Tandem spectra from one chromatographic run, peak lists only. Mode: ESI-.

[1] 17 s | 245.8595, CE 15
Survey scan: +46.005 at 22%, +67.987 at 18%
93.035 (38),
103.917 (18),
119.048 (15),
135.915 (18),
136.924 (100),
137.026 (19),
147.894 (29),
148.904 (21),
180.914 (12),
184.877 (26),
209.879 (13),
228.851 (13),
228.877 (33),
245.860 (13)

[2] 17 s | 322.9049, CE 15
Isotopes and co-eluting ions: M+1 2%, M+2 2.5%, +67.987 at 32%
96.962 (12),
116.928 (34),
118.941 (11),
146.882 (14),
146.939 (10),
150.917 (13),
151.923 (15),
154.891 (11),
184.874 (11),
186.931 (100),
214.921 (12),
243.836 (14),
254.854 (49),
254.859 (30),
277.267 (11),
286.839 (14),
288.840 (12),
305.823 (15)

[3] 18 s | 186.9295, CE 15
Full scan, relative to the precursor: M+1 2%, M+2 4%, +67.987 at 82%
109.030 (100),
118.942 (41),
124.979 (61),
160.893 (43),
162.891 (32),
172.880 (39),
178.796 (41)

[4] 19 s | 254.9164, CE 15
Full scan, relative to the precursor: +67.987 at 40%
95.953 (44),
116.928 (31),
118.938 (15),
132.101 (19),
135.046 (97),
142.940 (24),
148.898 (14),
149.909 (100),
150.939 (18),
151.922 (56),
154.958 (15),
174.022 (18),
178.927 (56),
186.925 (24),
187.008 (29),
190.017 (20),
192.894 (20),
194.868 (19)

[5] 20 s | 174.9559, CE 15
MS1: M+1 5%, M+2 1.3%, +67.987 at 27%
86.980 (100),
102.970 (82),
122.957 (30)

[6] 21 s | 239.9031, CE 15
89.941 (100),
98.011 (81),
131.897 (47),
132.031 (44),
132.907 (100),
133.932 (53),
148.897 (42),
149.906 (67),
150.907 (47),
205.858 (72),
207.822 (78),
207.858 (53),
221.863 (89),
222.863 (83),
225.872 (39)

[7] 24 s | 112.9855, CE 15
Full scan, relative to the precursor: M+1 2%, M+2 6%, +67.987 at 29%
78.352 (100)

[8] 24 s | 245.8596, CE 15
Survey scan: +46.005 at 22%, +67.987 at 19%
103.921 (27),
135.916 (31),
136.922 (100),
136.931 (18),
148.901 (11),
151.090 (38),
152.920 (13),
163.884 (14),
167.877 (27),
167.882 (41),
167.893 (15),
178.050 (19),
182.878 (22),
208.869 (11),
209.864 (31),
226.058 (17),
227.846 (22),
230.842 (13)

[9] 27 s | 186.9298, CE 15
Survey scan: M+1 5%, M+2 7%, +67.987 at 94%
95.951 (100),
106.041 (85),
118.943 (81),
145.147 (85)

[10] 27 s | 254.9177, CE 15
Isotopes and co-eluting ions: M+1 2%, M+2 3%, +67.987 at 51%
95.954 (19),
105.036 (16),
118.941 (13),
118.946 (17),
131.896 (39),
131.918 (22),
135.045 (15),
142.028 (12),
142.939 (8),
147.911 (15),
149.910 (100),
150.909 (10),
151.923 (29),
164.917 (23),
186.931 (39),
208.866 (13),
220.829 (9),
240.166 (14)

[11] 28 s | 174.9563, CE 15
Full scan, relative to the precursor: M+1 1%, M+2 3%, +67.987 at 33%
86.977 (100)

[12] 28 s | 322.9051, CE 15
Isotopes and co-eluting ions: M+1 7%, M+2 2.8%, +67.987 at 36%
118.943 (7),
132.146 (14),
151.922 (9),
152.011 (16),
152.935 (8),
183.011 (12),
186.930 (100),
188.927 (14),
207.859 (6),
210.865 (6),
212.897 (8),
222.935 (8),
224.866 (8),
225.871 (7),
231.857 (11),
254.857 (73),
261.845 (21),
268.829 (13)

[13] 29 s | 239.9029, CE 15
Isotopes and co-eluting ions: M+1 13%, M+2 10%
76.971 (14),
131.901 (14),
132.903 (100),
136.936 (28),
146.903 (13),
149.911 (32),
150.915 (21),
152.894 (27),
159.201 (16),
162.895 (23),
222.860 (18)

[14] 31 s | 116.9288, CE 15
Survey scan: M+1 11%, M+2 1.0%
68.912 (54),
99.925 (79),
107.348 (100)

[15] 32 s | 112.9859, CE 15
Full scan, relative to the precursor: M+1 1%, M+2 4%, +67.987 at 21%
99.926 (100),
100.925 (44)

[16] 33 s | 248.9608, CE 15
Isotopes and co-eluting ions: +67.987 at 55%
91.003 (40),
92.005 (45),
135.918 (22),
136.942 (100),
142.950 (64),
156.935 (22),
160.921 (38),
160.945 (20),
162.943 (26),
170.947 (22),
171.948 (22),
180.912 (69),
182.082 (18),
189.941 (31),
194.930 (28),
216.909 (28),
231.860 (21),
232.952 (37)

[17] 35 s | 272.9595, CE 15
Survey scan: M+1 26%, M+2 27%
70.999 (38),
71.999 (4),
72.996 (3),
86.994 (5),
114.989 (100),
115.990 (17),
116.987 (15),
130.984 (6),
158.979 (37),
159.980 (8),
160.977 (5),
160.984 (2),
198.958 (3)

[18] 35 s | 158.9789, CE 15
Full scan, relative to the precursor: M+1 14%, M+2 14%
70.998 (21),
114.989 (100),
143.890 (13)

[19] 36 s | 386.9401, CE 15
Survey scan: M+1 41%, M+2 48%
70.999 (16),
72.000 (2),
86.994 (3),
114.989 (100),
115.990 (19),
116.986 (14),
130.984 (3),
154.969 (2),
158.979 (98),
159.980 (17),
160.976 (11),
198.959 (5),
200.956 (2),
272.960 (23),
273.961 (8),
274.957 (10)

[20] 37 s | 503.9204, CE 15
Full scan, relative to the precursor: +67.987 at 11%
70.998 (7),
86.990 (6),
114.989 (55),
115.990 (14),
116.986 (36),
158.979 (100),
159.980 (25),
160.976 (50),
160.982 (16),
200.958 (6),
272.959 (42),
273.960 (23),
274.958 (80),
275.956 (12),
275.962 (15),
276.957 (8),
388.930 (6),
412.889 (7)

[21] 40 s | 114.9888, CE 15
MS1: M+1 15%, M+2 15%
95.953 (100)

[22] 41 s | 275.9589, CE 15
71.013 (2),
95.953 (11),
96.952 (2),
118.942 (100),
120.939 (5),
134.918 (18),
185.998 (2),
192.873 (6),
200.902 (4)

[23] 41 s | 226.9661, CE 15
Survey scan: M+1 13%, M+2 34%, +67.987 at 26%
70.998 (26),
71.003 (29),
73.003 (57),
94.981 (52),
101.996 (25),
114.988 (100),
124.010 (24),
127.001 (24),
154.907 (25),
156.917 (25),
158.896 (25),
165.990 (24),
167.988 (29),
180.914 (24),
181.955 (38),
182.911 (24),
201.125 (41)

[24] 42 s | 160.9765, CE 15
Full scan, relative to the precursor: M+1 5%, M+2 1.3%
120.046 (100)

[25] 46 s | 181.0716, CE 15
81.850 (100),
99.622 (38),
166.019 (54)

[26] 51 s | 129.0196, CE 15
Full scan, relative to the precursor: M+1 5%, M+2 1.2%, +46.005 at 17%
85.028 (100)

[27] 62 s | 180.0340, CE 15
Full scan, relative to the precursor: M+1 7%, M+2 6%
79.955 (20),
94.031 (29),
100.995 (17),
106.981 (43),
112.052 (43),
112.054 (21),
137.025 (16),
140.110 (20),
180.034 (100)

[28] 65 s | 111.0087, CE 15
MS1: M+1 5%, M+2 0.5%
83.636 (100)

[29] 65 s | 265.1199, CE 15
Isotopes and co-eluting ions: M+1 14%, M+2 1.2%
92.026 (15),
93.034 (13),
94.030 (31),
121.031 (100),
122.033 (49),
124.008 (13),
135.028 (6),
150.033 (89),
151.035 (67),
152.038 (22),
160.042 (6),
164.072 (7),
165.057 (42),
165.061 (11),
166.058 (23),
177.030 (7),
183.124 (7),
201.009 (9)

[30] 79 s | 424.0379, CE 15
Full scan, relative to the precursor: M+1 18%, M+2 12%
50.996 (12),
95.952 (24),
96.960 (51),
137.011 (11),
148.039 (18),
178.051 (11),
204.979 (12),
212.958 (11),
224.072 (14),
226.071 (11),
248.993 (13),
258.011 (15),
334.030 (12),
338.880 (11),
349.052 (16),
386.112 (10),
414.194 (11),
424.038 (100)

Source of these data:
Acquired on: Waters SYNAPT G2-S
